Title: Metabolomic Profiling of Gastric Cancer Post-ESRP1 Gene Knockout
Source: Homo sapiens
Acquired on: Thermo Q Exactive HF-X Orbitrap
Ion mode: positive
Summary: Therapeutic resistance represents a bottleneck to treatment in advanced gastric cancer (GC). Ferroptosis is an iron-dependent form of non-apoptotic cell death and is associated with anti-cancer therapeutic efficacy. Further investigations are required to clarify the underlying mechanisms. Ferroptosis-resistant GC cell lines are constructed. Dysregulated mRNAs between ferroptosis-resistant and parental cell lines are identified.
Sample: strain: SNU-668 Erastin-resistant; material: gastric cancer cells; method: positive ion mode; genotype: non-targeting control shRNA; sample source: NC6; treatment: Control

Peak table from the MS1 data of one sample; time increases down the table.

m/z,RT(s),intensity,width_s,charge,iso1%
208.9181,408,7.7e5,6,-,-
281.1376,408,7.3e5,9,-,-
546.3988,408,7.1e5,4,-,-
744.5523,408,1.9e6,6,1,48
84.0851,408,1.6e6,5,-,-
83.0689,408,8.7e5,9,-,-
96.9221,409,1.2e7,7,-,-
453.3424,409,1.5e6,25,-,-
809.5849,409,1.4e6,20,-,-
766.5336,409,1.4e6,7,-,-
313.7897,409,1.0e6,10,-,-
177.1636,409,8.5e5,3,-,-
106.0864,409,7.0e5,5,-,-
111.0204,409,1.3e6,8,-,-
321.3145,410,7.0e6,2,1,29
619.6122,410,4.4e6,3,1,46
211.1933,410,2.2e6,14,-,-
303.3040,410,1.9e6,2,-,-
299.8132,410,1.7e6,9,-,-
360.3226,410,1.6e6,3,-,-
830.5657,410,1.5e6,6,1,66
84.0955,410,1.4e6,4,-,-
718.5361,410,1.3e6,8,-,-
925.6532,410,1.3e6,2,-,-
179.1037,410,1.1e6,12,-,-
88.0974,410,1.0e6,18,-,-
330.7524,410,9.7e5,10,-,-
740.5173,410,9.6e5,6,-,-
399.2706,410,7.2e5,11,-,-
302.2447,410,1.2e6,17,-,-
270.7971,410,8.6e5,11,-,-
114.0663,410,8.2e5,10,-,-
296.2944,410,7.3e5,4,-,-
212.8387,411,1.3e6,10,-,-
281.8422,411,1.0e6,9,-,-
295.1871,411,1.0e6,10,-,-
141.1133,411,1.0e6,15,-,-
429.3178,411,1.0e6,7,-,-
357.7715,411,9.3e5,10,-,-
288.7683,411,8.7e5,12,-,-
496.3388,411,8.1e5,4,-,-
222.8675,411,8.0e5,4,-,-
384.7903,411,7.8e5,3,-,-
435.3435,411,7.7e6,3,1,24
451.3175,411,1.5e6,3,-,-
447.3436,411,1.0e6,5,-,-
376.2389,411,8.8e5,5,-,-
770.5678,411,8.5e5,3,-,-
121.9744,411,7.7e5,6,-,-
356.2634,412,1.2e7,68,-,-
223.8837,412,1.6e6,14,-,-
413.3616,412,1.3e6,3,-,-
581.3979,412,9.5e5,5,-,-
232.8964,412,9.0e5,3,-,-
208.9181,412,8.7e5,3,-,-
521.3796,412,8.4e5,5,-,-
114.8928,412,3.4e6,15,-,-
259.1512,412,1.8e6,15,-,-
266.8766,412,1.4e6,4,-,-
196.8649,412,1.3e6,12,-,-
225.8808,412,1.2e6,11,-,-
315.7871,412,1.1e6,11,-,-
324.8349,412,1.0e6,7,-,-
269.2007,412,1.0e6,9,-,-
160.0861,412,7.7e5,8,-,-
82.0656,413,9.1e6,10,-,-
98.9190,413,4.7e6,13,-,-
239.8576,413,1.9e6,12,-,-
183.8963,413,8.5e5,3,-,-
651.4278,413,8.4e5,3,-,-
163.1479,413,7.4e5,4,-,-
88.0761,413,6.3e6,20,-,-
241.8547,413,1.3e6,12,-,-
197.8730,413,1.1e6,9,-,-
272.7941,413,9.9e5,10,-,-
425.1351,414,9.1e6,24,-,-
341.2215,414,3.8e6,51,1,26
359.2031,414,3.3e6,54,-,-
297.8161,414,1.6e6,13,-,-
537.3503,414,1.4e6,18,-,-
387.2340,414,1.3e6,18,-,-
502.3765,414,1.0e6,6,-,-
116.0707,414,2.1e6,11,-,-
426.3568,414,7.2e5,3,-,-
447.2915,415,1.7e6,11,-,-
85.0781,415,9.5e5,6,-,-
534.3364,415,4.4e6,3,-,-
79.0547,415,2.2e6,3,-,-
393.2086,415,1.8e6,51,-,-
95.0859,415,1.1e7,4,-,-
118.0652,415,1.0e7,3,-,-
97.0651,415,7.8e6,3,-,-
157.1222,415,7.7e6,3,-,-
458.4193,415,5.8e6,2,-,-
149.0959,415,4.8e6,4,-,-
288.2891,415,4.5e6,12,-,-
523.2909,415,4.3e6,5,1,36
93.0702,415,4.0e6,6,-,-
472.4356,415,3.7e6,3,1,35
131.0855,415,3.7e6,4,-,-
105.0701,415,3.6e6,8,-,-
83.0496,415,3.2e6,4,-,-
357.2993,415,2.8e6,4,-,-
588.4305,415,2.8e6,18,-,-
97.1015,415,2.8e6,2,-,-
287.2212,415,2.5e6,3,-,-
433.3853,415,2.5e6,6,-,-
550.3102,415,2.2e6,6,-,-
112.3402,415,2.1e6,5,-,-
103.0949,415,1.9e6,31,-,-
727.5612,415,1.5e6,5,-,-
266.2434,415,1.1e6,20,-,-
123.0805,415,9.9e5,4,-,-
230.2476,415,9.5e5,4,-,-
106.8426,415,8.9e5,2,-,-
507.3171,416,1.0e7,4,1,29
91.0546,416,9.3e6,5,-,-
536.3474,416,6.0e6,49,-,-
167.1065,416,5.3e6,4,-,-
362.2401,416,3.6e6,4,-,-
302.3047,416,2.6e6,12,-,-
107.0857,416,2.5e6,5,-,-
112.3377,416,2.4e6,5,-,-
111.1170,416,2.4e6,5,-,-
227.1639,416,2.2e6,3,-,-
517.3478,416,1.7e6,4,-,-
101.0600,416,1.6e6,4,-,-
455.1643,416,1.5e6,10,-,-
783.5132,416,1.3e6,10,-,-
319.3030,416,1.2e6,9,-,-
71.0857,416,1.1e6,4,-,-
481.2605,416,1.0e6,16,-,-
432.2792,416,9.2e5,44,-,-
346.3307,416,8.9e5,15,-,-
112.5888,416,8.8e5,2,-,-
398.2405,416,8.6e5,11,-,-
708.6480,416,8.6e5,6,-,-
88.0974,416,7.1e5,2,-,-
275.2770,416,2.9e6,7,-,-
329.1657,416,2.2e6,51,-,-
331.1450,416,1.9e6,5,-,-
410.1647,416,1.7e6,11,-,-
474.3522,416,1.4e6,15,-,-
281.1642,416,1.2e6,22,-,-
84.0668,416,1.1e6,3,-,-
303.0539,416,1.0e6,8,-,-
516.3301,416,9.2e5,7,-,-
255.2369,416,8.3e5,9,-,-
242.2250,416,8.1e5,9,-,-
394.3459,417,1.0e7,3,1,34
528.4618,417,6.9e6,5,1,31
95.0495,417,2.3e6,7,-,-
459.4236,417,1.1e6,4,-,-
279.0928,417,9.6e5,5,-,-
609.3595,417,8.7e5,8,-,-
780.5503,417,1.1e7,12,-,-
304.2992,417,5.8e6,10,1,33
742.5321,417,1.9e6,7,-,-
838.5076,417,1.8e6,6,-,-
362.3261,417,1.4e6,5,-,-
634.4501,417,7.8e5,6,-,-
454.1698,418,5.6e6,21,-,-
318.2996,418,4.5e6,9,-,-
102.1241,418,2.7e6,17,-,-
298.2218,418,2.3e6,8,-,-
449.2894,418,1.4e6,5,-,-
404.3633,418,1.3e6,8,-,-
388.1828,418,1.2e6,18,-,-
516.4886,418,1.2e6,5,-,-
333.3339,418,1.2e6,9,-,-
289.2925,418,9.3e5,13,-,-
494.2799,418,2.7e6,39,-,-
544.3363,418,1.3e6,16,-,-
552.3214,418,1.3e6,29,-,-
102.1196,418,9.5e5,16,-,-
463.3017,418,9.0e5,8,-,-
88.0971,418,8.5e5,5,-,-
725.5557,419,1.2e7,8,1,51
781.5542,419,5.5e6,12,-,-
436.2379,419,3.9e6,41,-,-
437.2331,419,2.6e6,43,-,-
316.3204,419,1.3e6,14,-,-
268.1930,419,1.1e6,44,-,-
376.2389,419,1.0e6,9,-,-
810.5321,419,9.8e5,4,-,-
796.5240,419,5.1e6,7,1,55
741.5287,419,4.1e6,8,-,-
426.3570,419,1.4e6,10,-,-
865.5269,419,1.3e6,17,-,-
299.1747,419,1.2e6,29,-,-
516.3301,419,9.2e5,6,-,-
502.3771,419,9.2e5,7,-,-
255.2506,419,8.7e5,16,-,-
242.1170,419,8.1e5,3,-,-
332.3304,420,3.1e6,12,-,-
516.2941,420,2.0e6,8,-,-
330.3358,420,1.9e6,11,-,-
184.0731,420,1.9e6,10,-,-
226.2164,420,1.4e6,3,-,-
517.3691,420,1.2e6,14,-,-
457.2760,420,1.1e6,8,-,-
115.0948,420,8.7e5,4,-,-
268.2630,420,8.3e5,6,-,-
88.1089,420,7.7e5,3,-,-
430.2424,420,7.1e5,3,-,-
463.3750,420,2.2e6,4,-,-
407.2757,420,9.7e5,19,-,-
399.2704,420,9.0e5,5,-,-
429.3179,420,9.0e5,14,-,-
361.2292,421,1.7e6,3,-,-
734.5597,421,1.4e6,11,-,-
366.3726,421,1.0e6,2,-,-
551.3537,421,9.2e5,6,-,-
502.3150,421,1.6e6,16,-,-
388.2529,421,1.1e6,13,-,-
293.2833,421,1.1e6,20,-,-
282.1950,421,9.5e5,8,-,-
651.4275,421,9.2e5,5,-,-
280.1617,421,9.2e5,23,-,-
589.4333,421,7.2e5,4,-,-
551.3181,422,3.5e6,42,-,-
839.5115,422,1.6e6,9,-,-
225.1958,422,1.2e6,5,-,-
310.2063,422,1.0e6,27,-,-
225.1454,422,9.5e5,7,-,-
114.0663,422,8.6e5,26,-,-
269.2007,422,8.3e5,12,-,-
391.2287,422,8.0e5,3,-,-
378.1963,422,2.3e6,47,-,-
383.2756,422,8.6e5,10,-,-
300.2889,422,7.3e5,3,-,-
754.5345,423,8.0e6,15,1,44
89.1158,423,7.6e6,40,-,-
349.1826,423,2.8e6,7,-,-
807.5690,423,2.7e6,8,-,-
627.5309,423,2.4e6,8,-,-
643.5042,423,1.8e6,8,-,-
628.5343,423,1.6e6,8,-,-
828.4664,423,8.5e5,5,-,-
287.2212,423,8.2e5,3,-,-
881.5000,423,8.1e5,8,-,-
130.0651,423,8.0e5,5,-,-
426.2163,423,7.5e5,5,-,-
242.1169,423,7.2e5,20,-,-
732.5524,423,9.6e6,14,1,53
622.5749,423,1.2e6,7,-,-
823.5413,423,1.1e6,13,-,-
302.2447,423,8.9e5,30,-,-
480.3103,423,8.3e5,8,-,-
329.1924,423,7.3e5,4,-,-
770.5084,423,3.7e6,14,1,40
785.5873,423,3.3e6,14,-,-
102.1238,423,2.7e6,2,-,-
812.4923,423,1.3e6,7,-,-
464.3415,423,1.1e6,24,-,-
601.5158,423,8.0e5,11,-,-
256.2550,423,7.4e5,4,-,-
806.5661,424,4.4e6,15,-,-
706.5361,424,2.1e6,7,1,39
323.2937,424,1.9e6,16,-,-
475.2863,424,1.4e6,42,-,-
644.5076,424,9.1e5,8,-,-
240.2326,424,7.5e5,5,-,-
173.0782,424,4.7e6,53,-,-
215.1251,425,1.7e6,33,-,-
149.1323,425,1.3e6,9,-,-
481.2606,425,1.0e6,23,-,-
840.5095,425,9.2e5,11,-,-
455.4084,426,4.9e6,3,1,37
493.3642,426,4.6e6,4,1,32
822.5391,426,2.1e6,12,-,-
761.5839,426,8.1e5,3,-,-
473.4385,426,7.8e5,5,-,-
784.5840,426,5.6e6,14,-,-
449.1811,426,1.4e6,7,-,-
855.4854,426,9.6e5,15,-,-
502.3773,426,8.7e5,13,-,-
798.5314,426,8.3e5,9,-,-
864.5214,426,7.7e5,8,-,-
413.2113,426,7.2e5,8,-,-
128.1434,427,5.3e6,32,-,-
241.1136,427,3.7e6,52,-,-
728.5180,427,1.6e6,15,-,-
450.3778,427,1.5e6,4,-,-
500.3621,427,8.5e5,20,-,-
282.1987,427,7.7e5,3,-,-
246.1388,427,2.4e6,48,-,-
594.3892,427,1.5e6,49,-,-
282.2642,427,1.3e6,11,-,-
301.1615,427,9.8e5,17,-,-
228.2319,428,1.3e6,13,-,-
121.1223,428,1.1e7,13,-,-
170.0660,428,1.6e6,3,-,-
84.0667,428,1.6e6,8,-,-
84.0961,428,1.1e6,5,-,-
609.3593,428,8.7e5,9,-,-
379.1904,428,7.6e5,11,-,-
122.0965,429,2.1e6,86,-,-
282.2602,429,1.9e6,13,-,-
282.1896,429,1.1e6,16,-,-
409.2704,429,1.0e6,22,-,-
193.1193,429,7.2e5,7,-,-
102.1480,429,1.9e6,3,-,-
342.2250,429,1.1e6,19,-,-
409.1825,429,8.6e5,18,-,-
83.0689,429,7.3e5,8,-,-
94.0454,430,1.3e6,10,-,-
387.2342,430,1.1e6,32,-,-
449.5429,430,7.2e5,2,-,-
88.1153,430,1.1e6,2,-,-
320.1545,430,8.8e5,33,-,-
722.5072,430,8.2e5,7,-,-
252.2273,430,7.8e5,4,-,-
102.1319,431,3.2e6,27,-,-
103.1344,431,9.9e5,18,-,-
227.1749,431,9.3e5,7,-,-
282.1976,431,9.1e5,11,-,-
684.2012,431,7.9e5,3,-,-
379.2811,431,7.9e5,13,-,-
389.2500,431,1.4e6,49,-,-
167.9223,431,9.4e5,20,-,-
233.1314,432,2.8e6,44,-,-
261.1303,432,1.8e6,54,-,-
317.1143,432,1.7e6,16,-,-
84.0845,432,1.2e6,4,-,-
744.4914,432,1.2e6,6,-,-
722.5510,432,1.0e6,5,-,-
481.3488,432,1.0e6,28,-,-
591.5812,432,9.8e5,7,-,-
509.3149,432,8.9e5,11,-,-
102.1240,432,2.7e6,11,-,-
536.1642,432,1.1e6,18,-,-
273.1666,433,3.2e6,45,-,-
191.1210,433,2.0e6,50,-,-
391.2291,433,1.0e6,6,-,-
213.1902,433,8.1e5,12,-,-
329.1926,433,7.5e5,4,-,-
84.0779,433,1.1e6,5,-,-
154.8803,433,7.3e5,8,-,-
102.1102,434,1.3e6,5,-,-
502.3150,434,8.0e5,9,-,-
283.1508,435,1.5e6,32,-,-
331.2083,435,1.5e6,51,-,-
748.5254,435,1.1e6,4,-,-
83.0496,435,9.8e5,6,-,-
355.2443,435,1.7e6,31,-,-
419.2273,435,1.0e6,6,-,-
379.1906,435,9.0e5,8,-,-
422.2688,436,8.3e5,17,-,-
311.1820,436,7.1e5,12,-,-
139.9145,437,4.8e6,15,-,-
227.2059,437,2.7e6,31,-,-
399.2705,437,7.4e5,5,-,-
131.1623,438,3.1e6,59,-,-
208.9181,438,1.3e6,15,-,-
242.2249,438,7.6e5,6,-,-
151.0352,438,2.5e6,2,-,-
102.1357,438,1.2e6,22,-,-
253.2400,438,2.3e6,23,-,-
102.1482,438,1.4e6,3,-,-
88.1156,438,9.6e5,3,-,-
84.0963,438,8.4e5,2,-,-
363.2244,439,3.7e6,37,-,-
88.0971,439,1.1e6,22,-,-
239.1613,439,1.8e6,38,-,-
144.1745,439,1.8e6,43,-,-
267.2557,439,1.3e6,9,-,-
642.5136,439,1.1e6,7,-,-
551.3540,439,8.4e5,19,-,-
742.5346,439,8.0e5,6,-,-
125.9389,439,7.9e5,3,-,-
330.7526,439,7.4e5,7,-,-
657.4834,440,1.4e6,7,-,-
255.2369,440,9.8e5,17,-,-
495.2756,440,9.4e5,11,-,-
242.9250,440,8.4e5,14,-,-
383.2758,440,7.8e5,12,-,-
684.2011,440,7.6e5,7,-,-
388.2533,441,9.2e5,12,-,-
269.2008,441,7.9e5,8,-,-
102.0919,441,1.2e7,3,-,-
417.2449,441,2.1e6,50,-,-
384.7904,441,9.0e5,17,-,-
441.2426,441,8.7e5,6,-,-
772.5216,441,8.0e5,5,-,-
438.2369,441,7.2e5,7,-,-
107.9670,442,1.0e7,27,-,-
685.4347,442,9.1e6,3,1,46
701.4089,442,3.1e6,4,1,54
764.5353,442,2.9e6,3,1,76
130.0862,442,1.6e6,43,-,-
516.2945,442,9.6e5,5,-,-
365.1566,442,8.9e5,22,-,-
341.7978,442,8.3e5,9,-,-
750.5583,442,8.5e6,3,1,46
275.1190,442,7.1e6,53,1,18
641.5113,442,2.6e6,5,-,-
165.9253,442,2.4e6,24,-,-
305.1565,442,2.3e6,32,-,-
746.5085,442,2.0e6,4,-,-
